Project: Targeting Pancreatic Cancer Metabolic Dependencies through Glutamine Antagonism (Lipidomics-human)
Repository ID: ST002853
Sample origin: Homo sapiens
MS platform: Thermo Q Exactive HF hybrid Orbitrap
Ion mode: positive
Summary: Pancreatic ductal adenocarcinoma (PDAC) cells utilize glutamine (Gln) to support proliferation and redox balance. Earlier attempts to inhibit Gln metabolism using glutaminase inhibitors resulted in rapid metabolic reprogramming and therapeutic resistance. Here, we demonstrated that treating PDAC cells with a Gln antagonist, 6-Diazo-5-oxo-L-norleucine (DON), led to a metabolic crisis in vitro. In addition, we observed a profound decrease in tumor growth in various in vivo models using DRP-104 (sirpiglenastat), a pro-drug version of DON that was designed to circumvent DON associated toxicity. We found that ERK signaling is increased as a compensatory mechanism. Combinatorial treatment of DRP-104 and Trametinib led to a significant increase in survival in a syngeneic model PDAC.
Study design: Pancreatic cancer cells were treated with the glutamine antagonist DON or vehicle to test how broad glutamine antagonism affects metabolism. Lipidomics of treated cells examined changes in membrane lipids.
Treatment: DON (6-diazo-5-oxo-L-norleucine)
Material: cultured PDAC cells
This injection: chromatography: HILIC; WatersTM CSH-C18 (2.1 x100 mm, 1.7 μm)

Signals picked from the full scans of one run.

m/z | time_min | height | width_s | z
131.118 | 3.17 | 3.9e4 | 8 | -
138.055 | 3.17 | 3.0e4 | 27 | -
89.060 | 3.19 | 1.7e5 | 17 | -
248.128 | 3.19 | 1.4e5 | 9 | -
114.055 | 3.19 | 1.4e5 | 9 | -
121.515 | 3.19 | 5.9e4 | 19 | -
245.186 | 3.19 | 5.9e4 | 10 | -
271.176 | 3.19 | 4.9e4 | 7 | -
101.071 | 3.19 | 4.8e4 | 5 | -
145.101 | 3.19 | 3.3e4 | 8 | -
167.082 | 3.19 | 2.8e4 | 8 | -
208.076 | 3.22 | 1.0e5 | 17 | -
256.706 | 3.22 | 9.1e4 | 21 | -
219.113 | 3.22 | 8.5e4 | 11 | -
202.086 | 3.22 | 7.7e4 | 12 | -
204.087 | 3.22 | 7.2e4 | 30 | -
212.164 | 3.22 | 5.6e4 | 10 | -
236.149 | 3.22 | 4.5e4 | 10 | -
165.139 | 3.22 | 3.9e4 | 13 | -
205.170 | 3.22 | 3.6e4 | 17 | -
203.139 | 3.22 | 3.3e4 | 8 | -
257.100 | 3.22 | 3.1e4 | 11 | -
201.135 | 3.22 | 2.8e4 | 5 | -
274.091 | 3.22 | 2.6e4 | 11 | -
212.139 | 3.24 | 1.5e5 | 8 | -
208.097 | 3.24 | 1.4e5 | 8 | -
160.039 | 3.24 | 9.7e4 | 8 | -
219.076 | 3.24 | 8.4e4 | 8 | -
72.045 | 3.24 | 7.8e4 | 29 | -
151.123 | 3.24 | 7.1e4 | 11 | -
218.102 | 3.24 | 6.7e4 | 10 | -
137.081 | 3.24 | 6.6e4 | 8 | -
193.134 | 3.24 | 5.6e4 | 25 | -
170.081 | 3.24 | 5.4e4 | 9 | -
190.144 | 3.24 | 5.2e4 | 7 | -
185.092 | 3.24 | 4.6e4 | 10 | -
218.096 | 3.24 | 4.3e4 | 10 | -
162.091 | 3.24 | 3.7e4 | 15 | -
213.123 | 3.24 | 3.7e4 | 20 | -
383.733 | 3.24 | 3.1e4 | 11 | -
